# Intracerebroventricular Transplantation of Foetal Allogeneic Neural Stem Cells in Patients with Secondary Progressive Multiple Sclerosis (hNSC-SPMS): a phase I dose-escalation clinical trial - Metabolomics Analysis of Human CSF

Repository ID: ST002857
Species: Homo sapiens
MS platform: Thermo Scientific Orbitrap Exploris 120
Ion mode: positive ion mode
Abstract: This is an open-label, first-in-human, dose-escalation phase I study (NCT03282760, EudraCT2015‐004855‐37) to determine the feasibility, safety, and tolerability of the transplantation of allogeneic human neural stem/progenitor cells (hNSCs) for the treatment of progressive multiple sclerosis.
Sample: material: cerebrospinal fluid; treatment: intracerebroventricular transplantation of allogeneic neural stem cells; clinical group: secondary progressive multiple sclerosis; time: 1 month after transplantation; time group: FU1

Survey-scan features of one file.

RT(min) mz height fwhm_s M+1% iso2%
3.78 779.0700 8.5e4 3 85 -
3.78 383.2042 8.4e4 2 - -
3.78 319.2244 8.0e4 2 - -
3.78 897.0491 8.0e4 2 94 -
3.78 755.0660 7.9e4 1 - -
3.78 742.0641 7.3e4 2 - -
3.78 817.5599 6.8e4 3 78 -
3.78 521.1185 4.7e5 4 - -
3.78 608.8772 4.4e5 1 - -
3.78 916.5269 3.5e5 2 60 -
3.78 216.9227 3.2e5 1 - -
3.78 135.0030 2.7e5 4 - -
3.78 411.0938 1.8e5 2 - -
3.78 693.1177 1.5e5 2 70 -
3.78 352.8976 1.5e5 1 - -
3.78 556.8602 1.5e5 1 - -
3.78 833.6517 1.4e5 2 - -
3.78 594.1586 1.3e5 1 - -
3.78 815.0477 1.3e5 2 124 -
3.78 929.5335 8.5e4 2 - -
3.78 144.0656 7.8e4 1 - -
3.78 779.5418 6.5e4 3 - -
3.79 770.8515 7.0e5 1 - -
3.79 792.5521 7.0e5 2 - -
3.79 833.5874 6.6e5 2 - -
3.79 838.8386 6.2e5 1 - -
3.79 834.6014 6.2e5 3 52 28
3.79 768.5911 6.1e5 3 43 -
3.79 794.6058 6.1e5 4 56 -
3.79 540.8897 4.5e5 1 - -
3.79 766.5760 4.2e5 4 - -
3.79 472.9020 3.8e5 1 - -
3.79 753.0545 3.6e5 2 - -
3.79 790.5729 3.6e5 2 46 -
3.79 102.1279 3.5e5 16 - -
3.79 816.5883 3.3e5 2 - -
3.79 906.8266 2.8e5 1 - -
3.79 788.5570 2.8e5 2 56 -
3.79 756.5534 2.7e5 2 - -
3.79 751.5732 2.2e5 2 50 -
3.79 821.0844 2.2e5 2 - -
3.79 270.9777 1.7e5 3 - -
3.79 744.5550 1.7e5 2 - -
3.79 702.2141 1.7e5 5 - -
3.79 631.1925 1.6e5 5 46 -
3.79 857.5872 1.2e5 2 - -
3.79 676.8644 1.2e5 1 - -
3.79 732.6101 1.2e5 2 - -
3.79 356.2936 1.2e5 2 - -
3.79 799.1602 1.2e5 2 - -
3.79 807.6357 1.1e5 2 - -
3.79 704.2127 1.1e5 2 - -
3.79 826.5457 1.1e5 2 116 -
3.79 799.5765 1.0e5 2 - -
3.79 327.2529 9.1e4 2 - -
3.79 819.6075 6.7e4 2 - -
3.79 554.1762 9.7e5 35 43 -
3.79 729.5912 3.8e5 6 50 -
3.79 767.5768 3.5e5 2 - -
3.79 772.5861 2.8e5 2 - -
3.79 792.5895 2.3e5 2 - -
3.79 688.1624 2.3e5 2 - -
3.79 797.1626 2.0e5 1 - -
3.79 649.1248 1.9e5 1 - -
3.79 785.6527 1.9e5 1 - -
3.79 768.5522 1.4e5 2 - -
3.79 209.9461 8.8e5 1 - -
3.79 105.9538 6.7e5 1 - -
3.79 119.0288 4.6e5 2 - -
3.79 145.9793 4.6e5 1 - -
3.79 131.0340 3.3e5 3 - -
3.80 405.8243 8.6e5 1 - -
3.80 264.8730 6.9e5 1 - -
3.80 478.7157 6.7e5 1 73 -
3.80 291.8848 6.1e5 1 - -
3.80 364.7978 5.9e5 1 - -
3.80 812.0467 3.8e5 2 - -
3.80 95.0440 3.7e5 3 - -
3.80 200.9957 9.4e5 1 - -
3.80 172.0055 9.2e5 4 - -
3.80 493.7301 9.2e5 1 82 -
3.80 478.3292 9.2e5 3 34 -
3.80 119.0295 9.1e5 2 - -
3.80 288.8891 9.0e5 1 - -
3.80 302.9163 8.8e5 1 - -
3.80 203.0218 8.6e5 2 - -
3.80 785.5301 8.6e5 1 78 30
3.80 417.7504 8.6e5 2 61 -
3.80 811.5443 8.4e5 1 34 -
3.80 139.0411 8.4e5 2 - -
3.80 183.9823 8.4e5 2 - -
3.80 151.0353 8.2e5 1 - -
3.80 331.9139 8.0e5 1 - -
3.80 379.2506 7.8e5 3 57 -
3.80 112.5175 7.7e5 1 - -
3.80 184.0015 7.5e5 2 - -
3.80 798.5362 7.4e5 2 64 -
3.80 411.7586 7.4e5 4 - -
3.80 413.7799 7.1e5 3 48 -
3.80 101.5090 6.9e5 1 - -
3.80 515.6784 6.9e5 1 - -
3.80 271.9166 6.8e5 1 - -
3.80 119.5281 6.5e5 2 - -
3.80 188.0004 6.4e5 4 - -
3.80 226.0122 6.3e5 2 - -
3.80 428.2695 6.2e5 3 - -
3.80 410.7508 6.0e5 2 65 -
3.80 188.9786 5.9e5 2 - -
3.80 335.1669 5.7e5 2 - -
3.80 213.9462 5.6e5 1 - -
3.80 307.8999 5.5e5 2 - -
3.80 158.9723 5.4e5 2 - -
3.80 425.2680 5.3e5 2 - -
3.80 155.9874 5.2e5 2 - -
3.80 122.9640 5.2e5 2 - -
3.80 445.7717 5.0e5 2 - -
3.80 130.0350 4.7e5 2 - -
3.80 222.0325 4.7e5 1 - -
3.80 523.9982 4.6e5 1 - -
3.80 100.9320 4.6e5 2 - -
3.80 797.5302 4.5e5 2 86 -
3.80 500.7284 4.3e5 2 - -
3.80 413.2669 4.3e5 2 - -
3.80 732.5545 4.1e5 4 - -
3.80 786.0317 4.0e5 3 - -
3.80 161.9953 4.0e5 1 - -
3.80 73.5319 3.9e5 2 - -
3.80 759.0367 3.6e5 3 - -
3.80 259.0287 3.6e5 2 - -
3.80 155.9744 3.4e5 1 - -
3.80 160.9699 3.4e5 3 - -
3.80 787.0377 3.3e5 3 77 -
3.80 406.2743 3.2e5 3 - -
3.80 390.7731 3.1e5 2 - -
3.80 143.9809 2.9e5 2 - -
3.80 131.0320 2.8e5 2 - -
3.80 300.0552 2.7e5 3 - -
3.80 415.2613 2.6e5 2 - -
3.80 94.5457 2.2e5 1 - -
3.81 427.2611 9.2e5 2 - -
3.81 114.9643 8.2e5 3 - -
3.81 157.9738 8.2e5 2 - -
3.81 169.9773 8.1e5 2 - -
3.81 296.0379 7.9e5 2 - -
3.81 428.7711 6.7e5 1 - -
3.81 858.4944 6.5e5 2 77 -
3.81 157.9885 6.3e5 2 - -
3.81 142.9912 6.0e5 2 - -
3.81 413.7558 5.9e5 2 - -
3.81 158.9861 5.8e5 7 - -
3.81 399.2655 5.5e5 2 - -
3.81 129.5358 5.2e5 2 - -
3.81 117.5302 5.2e5 4 - -
3.81 201.9910 4.9e5 2 - -
3.81 333.0475 4.7e5 2 - -
3.81 125.5356 4.5e5 1 - -
3.81 96.9609 4.3e5 2 - -
3.81 500.2269 4.1e5 2 - -
3.81 393.7401 4.1e5 3 - -
3.81 145.9544 4.1e5 2 - -
3.81 89.0109 4.0e5 2 - -
3.81 445.2658 3.9e5 1 - -
3.81 434.8074 3.8e5 2 - -
3.81 77.0012 3.7e5 3 - -
3.81 772.0467 3.6e5 2 - -
3.81 442.2209 3.6e5 2 - -
3.81 101.0114 3.5e5 2 - -
3.81 78.9990 3.4e5 1 - -
3.81 133.5301 3.4e5 2 - -
3.81 118.0294 3.3e5 2 - -
3.81 185.9970 3.3e5 2 - -
3.81 133.0330 3.1e5 3 - -
3.81 771.0387 3.0e5 3 - -
3.81 128.9509 2.8e5 2 - -
3.81 425.7562 2.4e5 1 - -
3.81 420.2665 2.3e5 3 - -
3.81 405.7409 2.3e5 2 - -
3.81 803.4999 2.2e5 3 - -
3.81 169.0059 2.0e5 3 - -
3.81 742.5753 1.9e5 3 - -
3.81 209.0130 9.6e5 3 - -
3.81 167.0128 9.4e5 2 - -
3.81 112.5184 9.3e5 2 - -
3.81 125.9864 9.3e5 3 - -
3.81 336.9097 8.3e5 2 - -
3.81 295.8831 8.1e5 2 - -
3.81 122.5472 7.3e5 2 - -
3.81 107.0200 6.8e5 3 - -
3.81 119.5231 5.7e5 2 - -
3.81 338.9064 5.0e5 2 - -
3.81 102.5357 4.5e5 3 - -
3.81 248.1476 4.3e5 2 - -
3.81 208.0154 4.3e5 2 - -
3.81 91.0087 3.4e5 2 - -
3.81 420.2768 3.2e5 2 - -
3.81 456.1681 3.0e5 3 - -
3.81 731.6067 2.7e5 5 - -
3.81 239.2370 2.4e5 8 - -
3.81 129.9791 2.3e5 4 - -
3.81 393.2604 2.0e5 3 - -
3.82 424.7664 9.5e5 2 - -
3.82 151.9497 9.0e5 2 - -
3.82 115.9642 8.1e5 3 - -
3.82 153.9485 5.5e5 2 - -
3.82 420.2899 4.5e5 3 74 -
3.82 108.5177 4.2e5 3 - -
3.82 565.3307 3.1e5 2 - -
3.82 114.5189 3.1e5 3 - -
3.82 184.4854 3.1e5 3 - -
3.82 359.1670 2.4e5 3 - -
3.82 234.6338 2.2e5 2 - -
3.82 557.6649 1.9e5 2 - -
3.82 734.5699 1.8e5 4 - -
3.82 104.0084 1.8e5 3 - -
3.82 173.9817 8.9e5 3 - -
3.82 175.9804 7.2e5 2 - -
3.82 444.7638 5.4e5 3 - -
3.82 758.0324 5.3e5 3 - -
3.82 398.7666 4.4e5 3 - -
3.82 412.2603 4.2e5 2 - -
3.82 117.9597 4.0e5 6 - -
3.82 356.2936 3.9e5 4 - -
3.82 130.9583 3.6e5 2 - -
3.82 167.9633 3.5e5 2 - -
3.82 127.9795 2.0e5 5 - -
3.83 398.7618 5.1e5 2 - -
3.83 403.7610 4.6e5 2 - -
3.83 178.9907 4.0e5 5 - -
3.83 115.5162 3.7e5 2 - -
3.83 521.1357 3.4e5 14 - -
3.83 404.7594 2.7e5 2 - -
3.83 410.7614 2.6e5 3 - -
3.83 433.7657 2.6e5 1 - -
3.83 162.9844 1.8e5 3 - -
3.83 123.9549 1.7e5 5 - -
3.83 419.7656 3.9e5 3 - -
3.83 99.5313 2.1e5 4 - -
3.83 137.0375 1.5e5 2 - -
3.83 83.5359 1.3e5 2 - -
3.83 167.9985 8.8e5 7 - -
3.83 149.9880 3.9e5 6 - -
3.83 125.5296 2.3e5 5 - -
3.83 296.5380 1.9e5 2 - -
3.84 352.2911 7.1e5 4 43 -
3.84 116.5243 7.0e5 6 - -
3.84 126.9721 6.0e5 7 - -
3.84 251.9346 2.2e5 8 - -
3.84 169.9603 1.8e5 2 - -
3.84 83.0605 1.5e5 11 - -
3.84 295.2268 1.4e5 4 - -
3.84 184.0734 1.4e5 1 - -
3.84 249.9390 2.7e5 12 - -
3.85 594.1585 2.5e5 27 - -
3.85 668.1774 2.0e5 5 - -
3.85 168.9986 1.1e5 2 - -
3.85 113.0294 1.8e5 4 - -
3.86 91.0277 1.4e5 1 - -
3.86 486.1129 2.0e5 10 - -
3.86 429.0888 1.7e5 14 - -
3.86 297.0367 1.6e5 1 - -
3.86 132.1020 1.4e5 1 - -
3.86 287.9803 1.1e5 1 - -
3.87 147.0309 8.3e5 9 - -
3.87 115.9642 6.6e5 6 - -
3.87 119.0294 4.1e5 3 - -
3.87 836.1062 2.6e5 4 - -
3.87 193.9891 1.8e5 9 - -
3.87 744.5895 1.4e5 2 - -
3.87 663.9585 2.3e5 3 - -
3.87 891.3795 2.1e5 1 - -
3.88 173.0301 6.0e5 12 - -
3.88 862.7264 1.9e5 2 - -
3.88 737.6208 2.9e5 3 - -
3.88 830.0728 2.4e5 3 - -
3.88 947.9379 2.0e5 2 - -
3.88 181.9960 1.1e5 2 - -
3.88 829.6969 3.0e5 3 - -
3.88 954.9776 2.1e5 3 - -
3.88 862.4739 2.0e5 2 - -
3.88 213.9830 1.3e5 2 - -
3.89 786.7487 3.2e5 2 - -
3.89 537.1498 2.6e5 24 - -
3.89 556.1729 2.5e5 16 - -
3.89 340.2847 1.5e5 22 - -
3.89 174.9534 3.3e5 6 - -
3.89 903.2229 2.4e5 3 - -
3.89 296.5381 1.9e5 6 - -
3.89 966.3876 1.9e5 2 - -
3.89 948.3679 1.7e5 3 - -
3.89 105.0164 1.6e5 4 - -
3.89 948.2238 1.6e5 1 - -
3.89 631.1928 1.2e5 4 - -
3.89 155.9744 1.1e5 2 - -
3.90 111.0234 3.7e5 5 - -
3.90 150.0142 3.4e5 17 - -
3.90 829.5715 3.0e5 4 - -
3.90 737.5094 2.9e5 2 93 -
3.90 966.3317 2.8e5 2 - -
3.90 156.9906 6.5e5 6 - -
3.90 955.0493 3.7e5 2 - -
3.90 834.9183 2.7e5 3 - -
3.90 318.8867 2.6e5 6 - -
3.90 955.1205 2.4e5 4 - -
3.90 131.9298 1.7e5 4 - -
3.90 954.3350 1.3e5 2 - -
3.90 169.0058 1.0e5 2 - -
3.91 829.9477 3.4e5 3 - -
3.91 891.4494 3.4e5 2 - -
3.91 84.0809 1.2e5 2 - -
3.91 953.7627 2.6e5 2 - -
3.91 954.9061 2.3e5 5 - -
3.91 285.2424 1.3e5 1 - -
3.92 891.6461 2.1e5 4 - -
3.92 448.1178 1.3e5 2 - -
3.92 105.9537 1.2e5 4 - -
3.92 835.9199 4.2e5 2 - -
3.92 98.0160 2.6e5 2 - -
3.92 259.0286 2.5e5 7 - -
3.92 116.9621 1.4e5 6 - -
3.92 199.0294 1.4e5 11 - -
3.92 77.0012 1.3e5 2 - -
3.92 835.8576 3.0e5 2 - -
3.92 132.0353 1.4e5 2 - -
3.93 953.9076 3.5e5 2 - -
3.93 132.0037 3.0e5 11 - -
3.93 890.4463 2.2e5 3 - -
3.93 95.0440 1.3e5 3 - -
3.93 67.9959 1.3e5 6 - -
3.93 119.0294 3.8e5 2 - -
3.93 955.3348 1.8e5 2 - -
3.93 125.5356 1.3e5 8 - -
3.93 635.1485 1.0e5 4 - -
3.93 127.9794 1.0e5 12 - -
3.94 140.9618 1.3e5 8 - -
3.94 203.0811 2.0e5 23 - -
3.94 107.5175 1.8e5 4 - -
3.94 282.2792 1.6e5 19 - -
3.94 184.4854 1.4e5 6 - -
3.94 72.9371 1.0e5 10 - -
3.95 98.0160 2.4e5 2 - -
3.95 786.7472 1.2e5 3 - -
3.95 836.0454 2.2e5 2 - -
3.96 891.5784 2.3e5 2 - -
3.96 249.5927 1.5e5 2 - -
3.96 114.5166 1.2e5 10 - -
3.96 536.1662 1.1e5 9 - -
3.97 119.0294 2.7e5 2 - -
3.97 891.7798 1.8e5 3 - -
3.97 703.2146 1.2e5 8 - -
3.97 160.9644 1.1e5 1 - -
3.97 108.5177 1.0e5 5 - -
3.97 165.9941 8.6e4 2 - -
3.97 115.9642 5.5e5 2 - -
3.97 113.5175 2.9e5 13 - -
3.97 835.0465 1.5e5 2 - -
3.97 903.2983 8.6e4 2 - -
3.97 333.5474 8.5e4 2 - -
3.97 741.1957 7.4e4 2 - -
3.97 190.0714 8.6e4 15 - -
3.97 535.1704 8.2e4 5 - -
3.97 297.0365 7.9e4 2 - -
3.98 90.5070 8.8e5 2 - -
3.98 145.0353 3.8e5 26 - -
3.98 98.0159 1.8e5 2 - -
3.98 891.4471 1.7e5 2 - -
3.98 224.9885 9.9e4 5 - -
3.98 114.9608 7.9e4 4 - -
3.98 113.0295 1.5e5 5 - -
3.98 94.0034 1.4e5 8 - -
3.98 183.9822 1.1e5 7 - -
3.98 123.0405 9.4e4 11 - -
3.98 631.1930 8.1e4 2 - -
3.98 165.9827 7.1e4 2 - -
3.99 95.0440 1.3e5 10 - -
3.99 130.4920 9.2e4 2 - -
3.99 557.1737 8.6e4 1 - -
3.99 838.8493 8.5e4 3 - -
3.99 151.0353 1.3e5 8 - -
4.00 90.5070 8.0e5 2 - -
4.00 184.9855 7.6e5 2 - -
4.00 115.9642 5.2e5 2 - -
4.00 834.8571 1.6e5 2 - -
4.00 611.1687 9.9e4 5 - -
4.00 110.5122 6.4e4 2 - -
4.00 98.0163 2.1e5 6 - -
4.00 251.9346 8.5e4 5 - -
4.00 415.0368 7.2e4 3 - -
4.01 156.9906 4.5e5 2 - -
4.01 111.0234 1.9e5 2 - -
4.01 247.9433 1.5e5 16 - -
4.01 122.9639 8.7e4 4 - -
4.01 344.2150 7.8e4 3 - -
4.01 120.5257 7.0e4 4 - -
4.01 111.5302 1.3e5 8 - -
4.01 110.5416 1.0e5 6 - -
4.01 271.9165 7.2e4 10 - -
4.02 745.1543 1.2e5 2 - -
4.02 903.0671 1.1e5 3 - -
4.02 119.5172 8.2e4 3 - -
4.02 181.9952 7.8e4 1 - -
